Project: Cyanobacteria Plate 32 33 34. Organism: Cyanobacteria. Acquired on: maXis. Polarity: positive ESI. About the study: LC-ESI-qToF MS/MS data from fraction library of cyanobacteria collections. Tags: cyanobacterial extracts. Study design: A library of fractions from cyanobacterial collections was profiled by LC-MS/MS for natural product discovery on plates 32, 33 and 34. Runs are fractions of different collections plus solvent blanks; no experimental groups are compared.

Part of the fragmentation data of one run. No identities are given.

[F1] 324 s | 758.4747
mass/charge	234.1846	737.5024	754.5259	755.5200	758.4749
Height	25	18	25	19	999

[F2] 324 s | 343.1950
mass/charge	145.0197	146.0577	152.0563	183.0775	184.0731	196.0876	205.0873	207.0515	215.0692	233.0714	277.0965	278.0933	303.1083	321.1186	341.3531	343.1959
Height	40	54	27	49	36	42	43	46	28	45	58	26	39	40	33	999

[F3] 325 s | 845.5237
mass/charge	133.0825	184.0718	233.1880	242.2820	840.5642	841.5716	842.5750	843.3227	843.5961	845.5256
Height	50	39	56	65	45	105	79	49	47	999

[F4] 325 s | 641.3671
mass/charge	121.0649	133.0835	248.0165	321.1853	343.1961	343.6974	639.2104	639.4938	641.3690
Height	36	31	20	20	202	108	19	19	999

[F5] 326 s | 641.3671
mass/charge	184.0683	277.2158	284.0497	299.1696	321.1778	343.1986	343.6911	344.2005	365.2040	521.2300	582.3623	597.3206	641.3666
Height	20	32	27	41	35	97	70	20	48	24	34	25	999

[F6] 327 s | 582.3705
mass/charge	155.0667	171.0623	199.0943	243.1204	331.1717	347.1659	469.2414	582.3714
Height	14	16	15	14	11	9	10	999

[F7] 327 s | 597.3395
mass/charge	184.0752	277.2149	321.1890	343.1963	594.3884	595.3934	597.3393
Height	30	22	38	21	23	23	999

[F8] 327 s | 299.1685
mass/charge	132.0434	140.0592	145.0171	161.0635	174.0717	184.0702	207.0541	233.0689	251.0834	261.1601	270.0852	299.1699
Height	56	67	47	88	57	47	126	113	65	67	47	999

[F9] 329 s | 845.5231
mass/charge	121.0654	184.0721	234.1965	259.2021	277.2169	278.2176	824.5521	841.5754	842.5667	843.5786	845.5214
Height	25	38	57	25	45	35	27	102	45	41	999

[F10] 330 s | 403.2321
mass/charge	105.0702	148.0718	251.0806	252.1384	253.1397	271.1535	272.1541	385.2841	400.2972	401.2926	403.2278
Height	878	239	221	978	328	999	425	252	225	225	297

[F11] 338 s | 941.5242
mass/charge	105.0683	106.0710	133.0849	147.0815	148.0874	149.0966	177.1093	225.1231	226.1310	227.1441	238.1638	331.1746	936.5691	937.5733	938.5741	941.5251
Height	24	23	74	47	30	51	53	40	32	35	26	32	44	108	92	999

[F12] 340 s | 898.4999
mass/charge	163.1106	184.0801	271.1515	375.2031	894.5519	895.5394	898.5007
Height	30	61	37	52	114	55	999
